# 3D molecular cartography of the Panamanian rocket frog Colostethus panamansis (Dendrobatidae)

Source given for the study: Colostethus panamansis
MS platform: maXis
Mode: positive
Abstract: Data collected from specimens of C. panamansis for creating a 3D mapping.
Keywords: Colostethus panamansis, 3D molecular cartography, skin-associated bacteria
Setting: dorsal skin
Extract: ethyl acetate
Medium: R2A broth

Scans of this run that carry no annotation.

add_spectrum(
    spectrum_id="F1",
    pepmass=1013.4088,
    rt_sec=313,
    masses=np.array([325.154, 163.084, 243.128, 228.209, 145.066, 265.109, 326.153, 258.133, 263.101, 274.133, 283.058, 689.310, 678.906, 438.931, 288.244, 624.306, 349.174, 225.110, 289.130, 531.956, 129.996]),
    heights=np.array([100, 24, 22, 18, 15, 14, 14, 14, 13, 13, 11, 10, 10, 10, 10, 10, 9, 9, 9, 9, 9])
)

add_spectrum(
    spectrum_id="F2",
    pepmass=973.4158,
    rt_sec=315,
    masses=np.array([325.153, 163.079, 145.068, 289.127, 326.154, 127.055, 97.040, 146.071, 271.110, 327.156, 164.080, 109.043, 254.119, 487.232, 101.037, 758.328, 761.825, 229.096, 290.142, 169.079, 162.812, 163.170]),
    heights=np.array([100, 74, 65, 13, 10, 10, 9, 6, 6, 6, 5, 4, 4, 3, 3, 3, 3, 3, 3, 3, 3, 3])
)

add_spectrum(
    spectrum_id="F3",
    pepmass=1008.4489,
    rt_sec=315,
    masses=np.array([325.154, 145.067, 163.078, 326.159, 487.228, 289.130, 243.128, 146.074, 650.317, 454.221, 165.092, 307.146, 186.124, 127.050, 391.859, 684.044, 763.251, 145.024, 253.099, 531.945, 564.213, 826.797]),
    heights=np.array([100, 49, 30, 16, 12, 8, 7, 5, 5, 5, 5, 4, 4, 4, 4, 4, 4, 4, 4, 4, 4, 4])
)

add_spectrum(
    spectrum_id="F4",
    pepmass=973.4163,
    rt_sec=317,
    masses=np.array([325.153, 163.078, 145.066, 127.052, 326.151, 164.086, 146.068, 289.132, 181.089, 97.035, 327.158, 487.235, 110.045, 243.128, 145.039, 603.106, 225.049, 403.297, 243.063, 596.272, 213.098, 463.859]),
    heights=np.array([100, 68, 49, 15, 14, 7, 7, 6, 5, 5, 5, 3, 3, 3, 2, 2, 2, 2, 2, 2, 2, 2])
)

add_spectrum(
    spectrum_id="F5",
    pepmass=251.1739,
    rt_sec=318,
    masses=np.array([110.084, 178.156, 223.181, 166.081, 95.074, 148.068, 120.097, 233.160, 138.079, 111.085, 190.153, 206.156, 224.187, 234.163, 150.082, 174.107, 249.162, 147.091, 111.145, 122.085]),
    heights=np.array([100, 43, 15, 8, 6, 5, 4, 4, 4, 4, 4, 4, 3, 3, 3, 3, 3, 2, 2, 2])
)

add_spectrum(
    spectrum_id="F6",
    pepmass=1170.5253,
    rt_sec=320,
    masses=np.array([325.153, 163.079, 145.068, 487.231, 289.127, 326.153, 127.055, 649.285, 488.229, 147.070, 650.318, 146.071, 327.162, 164.083, 436.793, 260.871, 347.135, 635.273, 671.052, 513.303, 936.908, 97.044]),
    heights=np.array([100, 27, 18, 17, 14, 7, 6, 5, 5, 5, 5, 4, 4, 4, 3, 3, 3, 3, 3, 3, 3, 3])
)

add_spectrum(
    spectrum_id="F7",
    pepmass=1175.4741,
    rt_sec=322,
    masses=np.array([325.154, 145.068, 163.080, 326.155, 487.232, 516.311, 206.094, 577.062, 1151.678, 778.767, 887.108, 327.151, 420.134, 212.121, 388.151, 1008.517, 289.111, 585.949, 261.076, 560.319, 289.141, 649.298]),
    heights=np.array([100, 67, 46, 33, 31, 19, 17, 15, 15, 15, 14, 13, 13, 13, 12, 12, 12, 11, 11, 11, 11, 11])
)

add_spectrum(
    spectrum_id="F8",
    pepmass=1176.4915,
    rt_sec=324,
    masses=np.array([325.156, 163.083, 326.160, 182.092, 487.223, 650.289, 829.289, 164.081, 243.060, 172.061, 327.169, 243.034, 855.809, 1173.498, 173.051, 324.932, 596.264, 145.065, 841.145, 248.112, 488.228, 967.497]),
    heights=np.array([100, 97, 39, 30, 27, 25, 24, 21, 21, 20, 19, 19, 18, 18, 18, 17, 17, 17, 16, 16, 15, 15])
)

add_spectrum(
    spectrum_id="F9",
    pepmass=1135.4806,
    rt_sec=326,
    masses=np.array([325.153, 163.080, 145.067, 326.154, 487.232, 289.128, 127.055, 164.083, 327.158, 146.071, 649.295, 488.230, 290.128, 97.039]),
    heights=np.array([100, 43, 28, 12, 11, 9, 5, 4, 4, 4, 3, 2, 2, 2])
)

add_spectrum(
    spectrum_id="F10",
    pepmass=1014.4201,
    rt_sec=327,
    masses=np.array([325.151, 145.069, 561.139, 295.130, 378.219, 227.089, 533.058, 649.299, 493.249, 784.220, 261.066, 326.161, 475.035, 208.087, 470.292, 328.211, 173.040, 467.315, 283.055, 189.076, 531.153, 735.213]),
    heights=np.array([100, 85, 73, 66, 60, 59, 59, 56, 55, 55, 55, 54, 53, 52, 52, 51, 49, 49, 49, 47, 47, 47])
)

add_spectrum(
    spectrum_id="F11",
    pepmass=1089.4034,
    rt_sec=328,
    masses=np.array([325.151, 163.079, 145.068, 326.164, 487.228, 289.128, 127.052, 164.080, 253.108, 673.068, 283.059, 761.824, 109.041, 899.887, 722.958, 271.117, 643.654, 727.901, 492.690, 541.151, 759.076, 344.230]),
    heights=np.array([100, 57, 23, 18, 14, 11, 8, 8, 6, 5, 5, 4, 4, 4, 4, 4, 4, 4, 3, 3, 3, 3])
)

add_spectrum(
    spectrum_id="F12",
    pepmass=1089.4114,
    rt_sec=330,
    masses=np.array([325.154, 163.079, 145.070, 326.156, 289.130, 283.051, 487.224, 649.298, 1013.447, 355.065, 187.137, 127.055, 327.150, 452.186, 488.256, 243.078, 581.084, 744.142, 667.953, 288.233, 172.087, 344.188]),
    heights=np.array([100, 49, 22, 19, 15, 11, 11, 9, 7, 6, 5, 5, 5, 5, 4, 4, 4, 4, 4, 4, 4, 4])
)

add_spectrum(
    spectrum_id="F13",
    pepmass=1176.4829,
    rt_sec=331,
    masses=np.array([325.150, 326.152, 163.090, 145.068, 186.114, 346.200, 206.094, 488.229, 399.170, 487.210, 355.213, 432.050, 270.202, 283.050, 749.370, 290.124, 327.110, 957.473, 846.143, 446.952, 522.135, 547.416]),
    heights=np.array([100, 34, 23, 16, 16, 15, 14, 14, 14, 14, 13, 13, 13, 13, 12, 12, 12, 11, 11, 10, 10, 10])
)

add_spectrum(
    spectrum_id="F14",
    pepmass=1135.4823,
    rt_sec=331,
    masses=np.array([325.153, 163.079, 145.067, 326.156, 289.126, 127.055, 487.229, 327.162, 488.226, 164.084, 271.117]),
    heights=np.array([100, 32, 24, 13, 7, 6, 6, 4, 3, 3, 2])
)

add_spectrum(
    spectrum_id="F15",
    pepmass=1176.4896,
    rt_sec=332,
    masses=np.array([325.153, 327.156, 326.157, 163.076, 127.063, 487.232, 487.186, 247.137, 811.353, 555.302, 1037.509, 508.019, 623.218, 315.130, 444.271, 752.900, 1002.912, 488.225, 321.099, 223.023, 204.126, 146.068]),
    heights=np.array([100, 64, 55, 49, 29, 25, 21, 17, 16, 15, 15, 14, 14, 14, 14, 14, 13, 13, 13, 13, 12, 12])
)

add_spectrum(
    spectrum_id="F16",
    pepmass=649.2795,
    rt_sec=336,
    masses=np.array([145.066, 163.080, 127.052, 164.089, 289.132, 325.146, 109.038, 190.992, 267.083, 277.133, 115.056, 290.137, 373.212, 177.040, 284.136, 327.952, 127.946, 99.053, 276.020, 435.166, 285.026, 518.672]),
    heights=np.array([100, 62, 27, 14, 12, 12, 7, 7, 7, 7, 6, 6, 6, 6, 6, 5, 5, 5, 5, 5, 5, 5])
)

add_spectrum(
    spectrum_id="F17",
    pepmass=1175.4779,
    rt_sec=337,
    masses=np.array([325.152, 326.156, 145.069, 487.232, 163.080, 488.232, 289.126, 244.127, 636.933, 173.035, 451.204, 259.018, 466.243, 350.195, 649.291, 307.138, 452.182, 720.936, 253.104, 260.133, 587.969, 998.174]),
    heights=np.array([100, 52, 47, 38, 34, 30, 25, 20, 19, 18, 17, 16, 15, 15, 15, 14, 14, 13, 12, 12, 12, 12])
)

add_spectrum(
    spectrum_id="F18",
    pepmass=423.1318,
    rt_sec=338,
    masses=np.array([98.996, 145.068, 127.054, 97.041, 117.008, 225.048, 261.069, 109.044, 136.108, 195.029, 119.078, 146.070, 232.169, 127.102, 273.150, 136.055, 246.141, 323.891, 388.062, 115.055, 203.966, 247.023]),
    heights=np.array([100, 44, 40, 28, 17, 14, 13, 11, 11, 9, 9, 9, 8, 8, 8, 7, 7, 6, 6, 5, 5, 5])
)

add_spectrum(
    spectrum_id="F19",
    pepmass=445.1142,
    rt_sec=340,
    masses=np.array([347.137, 152.075, 348.139, 186.072, 193.146, 185.071, 291.191, 208.111, 113.122, 430.725, 144.086, 302.087, 162.084, 109.043, 242.111, 142.953, 242.141, 97.037, 263.090, 113.081, 183.173, 327.937]),
    heights=np.array([100, 19, 11, 5, 5, 5, 5, 5, 4, 4, 4, 4, 4, 4, 4, 4, 4, 4, 4, 3, 3, 3])
)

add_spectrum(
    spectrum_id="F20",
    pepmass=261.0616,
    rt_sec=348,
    masses=np.array([98.996, 97.042, 130.094, 223.101, 167.103, 197.115, 100.998, 109.045, 154.965, 122.071, 192.062, 95.898, 169.113, 127.053, 219.162, 169.074, 125.081, 161.110, 168.115, 174.075, 196.099, 139.065]),
    heights=np.array([100, 11, 10, 9, 7, 7, 6, 5, 5, 5, 5, 4, 4, 4, 4, 4, 4, 4, 4, 4, 4, 4])
)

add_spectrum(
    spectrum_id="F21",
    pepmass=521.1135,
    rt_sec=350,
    masses=np.array([98.996, 145.066, 127.055, 225.043, 163.077, 261.064, 164.082, 98.042, 97.039, 109.044, 379.074, 117.011, 175.997, 222.064, 378.053, 289.044, 344.112, 217.002, 146.075, 170.137, 115.050, 326.162]),
    heights=np.array([100, 41, 27, 18, 18, 15, 8, 8, 8, 7, 5, 4, 4, 4, 4, 4, 4, 4, 4, 3, 3, 3])
)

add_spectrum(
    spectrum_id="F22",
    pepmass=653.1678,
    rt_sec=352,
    masses=np.array([461.093, 344.130, 145.068, 261.070, 506.203, 559.079, 347.137, 479.115, 225.040, 506.703, 345.138, 213.040, 348.148, 462.095, 163.081, 263.099, 507.194, 445.139, 325.156, 98.994, 560.067, 338.937]),
    heights=np.array([100, 93, 42, 30, 26, 25, 22, 19, 19, 16, 14, 12, 10, 10, 10, 9, 8, 8, 8, 7, 7, 7])
)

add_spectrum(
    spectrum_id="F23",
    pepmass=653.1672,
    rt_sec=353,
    masses=np.array([461.094, 344.132, 559.079, 347.141, 145.066, 163.081, 506.203, 261.070, 233.147, 345.123, 479.080, 263.090, 462.076, 541.064, 559.334, 462.117, 623.179, 463.104, 501.027, 147.075, 425.165, 346.120]),
    heights=np.array([100, 72, 26, 21, 18, 17, 13, 11, 9, 9, 6, 6, 6, 6, 6, 6, 5, 5, 5, 5, 5, 5])
)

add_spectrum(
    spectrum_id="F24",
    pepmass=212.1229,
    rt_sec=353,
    masses=np.array([125.087, 195.100, 126.086, 153.081, 168.076, 125.019, 154.090, 191.973, 196.100, 125.038, 155.088, 138.140, 157.095, 140.125]),
    heights=np.array([100, 99, 22, 15, 10, 8, 7, 6, 6, 6, 5, 5, 5, 5])
)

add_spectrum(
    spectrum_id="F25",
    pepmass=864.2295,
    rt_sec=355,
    masses=np.array([347.137, 445.125, 261.069, 325.152, 423.142, 506.204, 163.079, 145.067, 348.139, 785.243, 225.045, 344.126, 461.100, 506.707, 446.132, 769.279, 487.228, 747.298, 424.146, 289.126, 559.074, 262.075]),
    heights=np.array([100, 60, 52, 28, 12, 12, 11, 11, 11, 10, 10, 8, 7, 6, 6, 5, 5, 5, 4, 4, 4, 4])
)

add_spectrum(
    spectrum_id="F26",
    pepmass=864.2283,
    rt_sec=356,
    masses=np.array([347.138, 445.125, 261.069, 325.154, 423.141, 506.196, 348.140, 785.243, 344.129, 487.231, 145.067, 461.102, 506.710, 163.081, 559.084, 555.202, 326.159, 446.127, 127.057, 289.124, 262.076, 152.076]),
    heights=np.array([100, 72, 46, 33, 12, 12, 10, 9, 8, 8, 8, 6, 5, 5, 5, 5, 5, 4, 4, 4, 3, 3])
)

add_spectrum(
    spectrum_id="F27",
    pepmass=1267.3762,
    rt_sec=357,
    masses=np.array([325.153, 261.069, 423.142, 487.225, 747.287, 649.297, 163.079, 326.155, 521.130, 424.143, 845.272, 145.068, 748.294, 488.229, 585.220, 650.303, 262.074, 289.128, 225.044, 98.996, 327.160, 279.082]),
    heights=np.array([100, 55, 48, 32, 20, 15, 15, 13, 9, 9, 8, 8, 7, 7, 6, 4, 4, 4, 4, 3, 3, 2])
)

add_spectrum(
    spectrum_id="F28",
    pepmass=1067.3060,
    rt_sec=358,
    masses=np.array([423.141, 325.153, 261.068, 445.127, 487.226, 867.261, 747.291, 649.297, 347.137, 521.136, 845.280, 424.142, 326.157, 769.273, 748.292, 163.079, 145.070, 585.214, 488.231, 868.270, 225.045, 447.125]),
    heights=np.array([100, 99, 83, 60, 44, 43, 43, 30, 26, 23, 22, 20, 19, 17, 15, 12, 11, 10, 9, 7, 6, 6])
)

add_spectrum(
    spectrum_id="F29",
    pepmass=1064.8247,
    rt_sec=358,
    masses=np.array([325.153, 423.142, 261.070, 445.128, 487.227, 747.286, 347.135, 867.260, 649.295, 521.128, 845.273, 163.080, 769.265, 145.067, 748.287, 262.070, 868.260, 585.213, 326.152, 446.127, 424.149, 488.232]),
    heights=np.array([100, 92, 75, 72, 45, 40, 31, 31, 26, 20, 16, 15, 14, 13, 12, 11, 10, 8, 8, 7, 7, 7])
)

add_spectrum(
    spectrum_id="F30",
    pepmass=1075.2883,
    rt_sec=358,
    masses=np.array([261.070, 325.155, 423.143, 883.232, 867.258, 506.207, 445.127, 145.068, 487.232, 766.269, 884.245, 747.294, 785.238, 717.776, 717.264, 347.136, 555.189, 163.083, 815.278, 649.301, 506.707, 326.155]),
    heights=np.array([100, 96, 54, 52, 47, 32, 30, 29, 29, 28, 27, 25, 24, 22, 22, 20, 18, 16, 16, 15, 14, 14])
)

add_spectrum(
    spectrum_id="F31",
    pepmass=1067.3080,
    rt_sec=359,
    masses=np.array([325.151, 423.144, 261.069, 445.127, 867.264, 747.288, 487.223, 347.138, 326.153, 163.080, 521.132, 424.145, 845.282, 488.228, 585.222, 649.295, 145.066, 869.276, 868.257, 748.288, 769.282, 446.132]),
    heights=np.array([100, 83, 75, 50, 39, 37, 32, 30, 21, 19, 18, 18, 17, 15, 13, 12, 12, 8, 8, 8, 8, 8])
)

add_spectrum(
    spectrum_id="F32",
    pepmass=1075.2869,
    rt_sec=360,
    masses=np.array([325.152, 261.069, 423.147, 883.235, 445.126, 506.203, 487.225, 163.081, 717.273, 347.139, 555.192, 225.039, 555.689, 649.299, 461.095, 559.079, 668.272, 766.275, 867.258, 262.071, 506.694, 326.167]),
    heights=np.array([100, 64, 55, 48, 40, 36, 27, 26, 24, 16, 15, 15, 11, 11, 10, 10, 10, 10, 10, 9, 8, 7])
)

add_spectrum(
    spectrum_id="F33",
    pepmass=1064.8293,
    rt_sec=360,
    masses=np.array([325.153, 423.141, 261.070, 445.124, 487.233, 747.283, 347.141, 649.299, 867.261, 845.280, 326.158, 521.133, 163.080, 424.137, 650.306, 488.230, 769.264, 145.065, 585.217, 868.269, 748.281, 262.067]),
    heights=np.array([100, 79, 73, 49, 31, 30, 26, 26, 22, 20, 17, 16, 15, 12, 11, 9, 8, 8, 7, 6, 6, 6])
)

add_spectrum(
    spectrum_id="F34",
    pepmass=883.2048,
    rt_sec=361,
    masses=np.array([461.093, 559.080, 363.116, 479.103, 785.229, 347.129, 462.111, 317.035, 463.093, 145.067, 163.087, 261.071, 480.119, 476.059, 443.079, 360.058, 477.063, 682.642, 767.213, 261.178, 577.102, 743.816]),
    heights=np.array([100, 31, 23, 22, 21, 17, 14, 10, 9, 9, 7, 7, 6, 6, 5, 5, 5, 5, 4, 4, 4, 4])
)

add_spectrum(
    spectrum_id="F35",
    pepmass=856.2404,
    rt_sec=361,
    masses=np.array([347.136, 445.124, 261.069, 325.153, 423.142, 163.082, 145.066, 348.139, 487.218, 446.139, 747.281, 225.047, 649.297, 326.157, 262.068, 769.287, 416.932, 424.142, 425.142, 447.123, 343.200, 521.136]),
    heights=np.array([100, 93, 82, 63, 30, 29, 28, 21, 13, 13, 11, 10, 10, 9, 8, 6, 6, 5, 5, 5, 4, 4])
)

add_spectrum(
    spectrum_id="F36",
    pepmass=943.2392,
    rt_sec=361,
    masses=np.array([261.069, 325.155, 163.079, 145.065, 423.142, 225.044, 262.080, 347.140, 487.229, 378.071, 326.154, 327.162, 487.205, 476.051, 432.228, 500.143, 800.220, 146.069, 173.039, 423.264, 109.040, 360.749]),
    heights=np.array([100, 65, 60, 60, 28, 26, 17, 13, 12, 11, 10, 9, 9, 9, 7, 7, 7, 6, 6, 6, 5, 5])
)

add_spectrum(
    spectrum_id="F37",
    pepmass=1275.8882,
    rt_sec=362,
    masses=np.array([325.154, 423.143, 261.069, 747.281, 845.287, 649.297, 867.261, 521.131, 487.235, 326.158, 445.123, 748.285, 1071.429, 585.205, 769.277, 424.140, 163.077, 1169.417, 1170.424, 770.267, 289.126, 650.293]),
    heights=np.array([100, 86, 83, 64, 55, 51, 50, 31, 30, 24, 19, 19, 18, 18, 16, 15, 14, 14, 11, 11, 11, 11])
)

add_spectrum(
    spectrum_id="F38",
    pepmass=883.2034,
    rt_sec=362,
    masses=np.array([461.097, 559.082, 785.227, 462.098, 347.144, 479.105, 261.071, 363.118, 401.062, 461.041, 313.993, 317.033, 787.223, 357.853, 411.963, 363.182, 412.108, 275.005, 459.272, 225.052, 541.066, 786.255]),
    heights=np.array([100, 33, 24, 22, 21, 20, 13, 12, 8, 8, 7, 7, 6, 5, 5, 5, 5, 5, 5, 5, 5, 5])
)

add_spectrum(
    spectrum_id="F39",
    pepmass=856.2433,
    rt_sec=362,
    masses=np.array([347.138, 325.152, 261.069, 445.127, 423.142, 163.079, 487.227, 649.302, 446.126, 326.157, 145.070, 769.281, 424.138, 747.300, 262.077, 289.120, 585.222, 770.276, 481.007, 225.048, 488.241, 263.072]),
    heights=np.array([100, 95, 95, 79, 39, 25, 11, 11, 11, 10, 9, 7, 7, 7, 7, 7, 6, 6, 6, 5, 5, 5])
)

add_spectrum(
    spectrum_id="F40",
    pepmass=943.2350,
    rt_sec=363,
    masses=np.array([325.153, 261.069, 163.077, 487.225, 225.042, 145.065, 423.139, 347.145, 262.080, 326.157, 168.045, 289.119, 408.111, 98.995, 222.007, 540.159, 243.137, 379.052, 532.668, 425.158, 451.206, 246.226]),
    heights=np.array([100, 93, 66, 29, 26, 25, 25, 22, 18, 13, 9, 9, 7, 7, 7, 7, 6, 6, 6, 6, 6, 6])
)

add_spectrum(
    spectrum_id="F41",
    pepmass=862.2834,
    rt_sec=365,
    masses=np.array([347.137, 261.068, 325.149, 163.078, 461.092, 344.125, 785.241, 506.207, 145.067, 423.141, 225.042, 559.088, 445.124, 479.108, 98.996, 326.152, 345.131, 127.056, 487.228, 425.155, 289.121, 786.248]),
    heights=np.array([100, 88, 67, 43, 33, 30, 28, 22, 21, 19, 19, 15, 14, 12, 10, 10, 10, 10, 8, 8, 8, 7])
)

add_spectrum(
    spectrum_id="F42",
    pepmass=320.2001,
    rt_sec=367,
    masses=np.array([261.155, 233.159, 234.155, 262.156, 303.188, 188.131, 98.070, 216.131, 146.085, 134.078, 102.066, 286.166, 197.140, 127.100, 156.103, 150.991, 278.180, 189.110, 260.189, 130.099, 173.119, 188.088]),
    heights=np.array([100, 37, 12, 10, 8, 7, 6, 6, 4, 4, 4, 4, 4, 4, 4, 3, 3, 3, 3, 3, 3, 3])
)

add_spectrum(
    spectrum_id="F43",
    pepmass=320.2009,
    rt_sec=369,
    masses=np.array([261.155, 233.157, 262.157, 216.128, 303.184, 155.103, 107.064, 134.074, 136.092, 127.100, 98.072, 234.161, 135.078, 279.186, 112.108, 146.081, 189.135, 191.106, 160.068, 166.064, 130.105, 213.152]),
    heights=np.array([100, 45, 24, 17, 14, 10, 9, 8, 8, 8, 6, 6, 6, 5, 5, 5, 5, 4, 4, 4, 4, 4])
)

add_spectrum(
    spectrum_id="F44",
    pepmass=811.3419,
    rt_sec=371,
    masses=np.array([145.067, 163.079, 127.056, 325.151, 97.041, 164.078, 241.103, 324.229, 271.115, 387.034, 362.778, 152.075, 759.805, 289.147, 253.101, 386.211, 357.305, 434.689, 146.069, 352.155, 389.281, 109.044]),
    heights=np.array([100, 61, 29, 28, 16, 13, 8, 8, 8, 7, 7, 6, 6, 6, 6, 6, 6, 6, 6, 6, 6, 5])
)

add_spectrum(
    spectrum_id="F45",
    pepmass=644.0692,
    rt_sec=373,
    masses=np.array([347.140, 348.146, 325.167, 145.066, 261.068, 163.083, 383.039, 285.032, 349.148, 225.042, 147.070, 434.759, 357.265, 120.987, 336.955, 202.009, 335.257, 383.012, 299.181, 127.053, 297.068, 163.124]),
    heights=np.array([100, 19, 17, 15, 14, 11, 11, 10, 9, 9, 9, 9, 8, 8, 8, 7, 7, 7, 7, 7, 7, 6])
)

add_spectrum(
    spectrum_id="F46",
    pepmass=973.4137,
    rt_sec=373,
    masses=np.array([163.082, 325.155, 145.067, 127.056, 445.123, 261.072, 347.136, 243.129, 326.160, 758.808, 307.133, 348.135, 327.017, 671.391, 128.061, 163.043, 747.311, 315.099, 487.230, 289.131, 342.221, 320.207]),
    heights=np.array([100, 73, 63, 27, 24, 17, 17, 11, 11, 8, 6, 6, 6, 6, 5, 5, 5, 5, 5, 5, 5, 5])
)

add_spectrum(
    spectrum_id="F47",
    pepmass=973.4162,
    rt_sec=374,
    masses=np.array([325.151, 163.080, 145.070, 347.137, 127.053, 261.067, 146.068, 588.804, 445.130, 116.088, 320.205, 289.125, 241.107, 327.168, 225.044, 348.147, 884.225, 326.155, 164.084, 452.312, 747.286, 145.044]),
    heights=np.array([100, 81, 68, 31, 14, 13, 10, 8, 7, 7, 6, 6, 6, 6, 6, 6, 6, 6, 6, 5, 5, 5])
)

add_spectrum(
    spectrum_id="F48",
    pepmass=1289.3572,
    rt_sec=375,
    masses=np.array([445.127, 867.258, 347.136, 325.154, 769.270, 868.280, 487.223, 883.239, 261.075, 747.276, 748.286, 423.155, 446.127, 585.220, 643.067, 869.258, 97.039, 920.388, 424.142, 279.076, 868.401, 364.971]),
    heights=np.array([100, 32, 29, 27, 16, 14, 13, 11, 11, 10, 8, 7, 6, 5, 5, 5, 5, 5, 4, 4, 4, 4])
)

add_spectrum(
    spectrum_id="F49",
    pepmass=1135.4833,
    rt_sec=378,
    masses=np.array([325.153, 163.080, 326.158, 347.137, 145.067, 487.226, 289.126, 261.068, 445.125, 307.145, 164.082, 327.162, 423.160, 325.109, 488.255, 878.365, 1013.486, 127.058, 145.096, 561.585, 585.233, 650.325]),
    heights=np.array([100, 40, 28, 17, 15, 11, 9, 8, 7, 6, 6, 6, 5, 5, 5, 4, 4, 4, 4, 4, 4, 4])
)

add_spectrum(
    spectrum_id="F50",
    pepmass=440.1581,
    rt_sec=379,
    masses=np.array([98.996, 145.066, 127.054, 263.093, 97.042, 261.070, 144.085, 163.078, 344.128, 128.058, 225.039, 191.061, 99.050, 146.069, 289.122, 303.073, 317.030, 182.059, 196.974, 109.043, 281.008, 103.052]),
    heights=np.array([100, 70, 54, 39, 31, 22, 20, 18, 15, 12, 12, 11, 11, 10, 10, 10, 10, 9, 8, 8, 7, 7])
)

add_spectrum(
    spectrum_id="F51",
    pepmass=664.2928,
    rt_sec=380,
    masses=np.array([259.122, 241.111, 231.125, 243.125, 213.113, 370.169, 225.116, 260.136, 388.191, 352.155, 195.102, 102.070, 389.196, 406.191, 145.069, 277.131, 371.178, 130.067, 622.112, 342.171, 232.124, 244.131]),
    heights=np.array([100, 87, 62, 34, 33, 27, 26, 23, 21, 20, 18, 15, 14, 13, 12, 12, 11, 9, 9, 8, 8, 8])
)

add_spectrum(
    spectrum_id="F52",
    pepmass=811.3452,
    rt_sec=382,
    masses=np.array([145.067, 163.079, 325.152, 127.058, 289.134, 146.071, 596.248, 97.038, 622.094, 326.159, 307.144, 347.130, 163.024, 261.066, 340.118, 543.097, 620.853, 276.063, 785.237, 313.999, 491.774, 330.192]),
    heights=np.array([100, 54, 41, 15, 14, 9, 6, 6, 5, 5, 4, 4, 4, 4, 4, 3, 3, 3, 3, 3, 3, 3])
)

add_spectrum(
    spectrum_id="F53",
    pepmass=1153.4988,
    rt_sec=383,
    masses=np.array([325.153, 163.081, 145.065, 487.226, 289.121, 326.157, 649.298, 347.147, 127.054, 488.238, 261.070, 181.130, 296.074, 97.040, 243.125, 343.163, 294.171, 225.119, 271.109, 109.040, 189.103, 626.976]),
    heights=np.array([100, 42, 24, 15, 11, 9, 7, 4, 4, 4, 3, 3, 3, 3, 3, 3, 3, 3, 3, 2, 2, 2])
)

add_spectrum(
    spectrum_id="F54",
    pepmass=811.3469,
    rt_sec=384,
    masses=np.array([163.080, 145.068, 325.154, 127.055, 271.118, 289.126, 515.206, 347.133, 326.154, 147.072, 205.097, 596.750, 379.066, 189.150, 289.159, 143.049, 217.089, 164.082, 559.093, 678.317, 146.064, 455.527]),
    heights=np.array([100, 77, 44, 20, 9, 9, 6, 6, 5, 5, 5, 5, 4, 4, 4, 4, 4, 4, 4, 4, 4, 4])
)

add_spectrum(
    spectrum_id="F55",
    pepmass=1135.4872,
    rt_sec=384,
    masses=np.array([325.153, 163.079, 145.068, 289.125, 487.232, 326.152, 345.177, 146.071, 258.142, 325.261, 112.058, 423.135, 839.875, 165.093, 369.126, 465.226, 649.293, 769.182, 817.342, 766.743, 253.110, 272.123]),
    heights=np.array([100, 58, 30, 19, 17, 7, 5, 5, 5, 4, 3, 3, 3, 3, 3, 3, 3, 3, 3, 2, 2, 2])
)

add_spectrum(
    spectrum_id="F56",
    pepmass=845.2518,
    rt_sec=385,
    masses=np.array([261.068, 325.154, 145.068, 163.081, 98.995, 225.045, 423.144, 289.131, 127.057, 326.155, 347.137, 189.036, 146.070, 325.207, 181.089, 187.086, 387.228, 508.186, 519.951, 419.202, 514.065, 290.121]),
    heights=np.array([100, 54, 43, 40, 29, 27, 16, 15, 13, 9, 6, 5, 5, 4, 4, 4, 4, 4, 3, 3, 3, 3])
)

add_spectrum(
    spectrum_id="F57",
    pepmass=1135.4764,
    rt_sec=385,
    masses=np.array([325.152, 163.081, 326.156, 145.065, 127.052, 487.222, 289.131, 146.071, 290.132, 181.091, 650.310, 488.231, 1037.369, 349.186, 649.294, 327.156, 99.056, 271.125, 128.058, 278.125, 407.229, 622.312]),
    heights=np.array([100, 45, 17, 15, 8, 8, 5, 5, 4, 4, 4, 3, 3, 3, 3, 3, 3, 2, 2, 2, 2, 2])
)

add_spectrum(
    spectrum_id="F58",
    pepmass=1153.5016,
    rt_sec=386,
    masses=np.array([325.152, 163.078, 145.067, 487.223, 326.166, 164.083, 327.158, 289.130, 649.307, 488.225, 127.057, 99.057, 146.075, 203.129, 145.095, 366.190, 428.317, 325.210, 461.135, 587.372]),
    heights=np.array([100, 31, 15, 15, 13, 8, 6, 6, 4, 4, 4, 3, 3, 3, 3, 2, 2, 2, 2, 2])
)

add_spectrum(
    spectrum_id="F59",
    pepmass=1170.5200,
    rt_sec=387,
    masses=np.array([325.154, 163.082, 326.155, 145.065, 488.228, 289.130, 487.230, 649.327, 649.283, 868.286, 113.107, 667.320, 290.137, 147.074, 260.068, 541.794, 745.385, 579.928, 487.329, 524.198, 546.320, 812.362]),
    heights=np.array([100, 37, 14, 14, 8, 7, 5, 4, 4, 3, 3, 3, 3, 3, 3, 2, 2, 2, 2, 2, 2, 2])
)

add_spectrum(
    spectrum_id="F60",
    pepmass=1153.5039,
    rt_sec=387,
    masses=np.array([325.153, 163.080, 487.227, 145.067, 326.157, 488.224, 127.054, 289.125, 649.296, 164.085, 469.214, 165.094, 145.042, 451.209, 325.092, 688.182]),
    heights=np.array([100, 47, 20, 18, 9, 5, 5, 5, 5, 4, 3, 3, 3, 2, 2, 2])
)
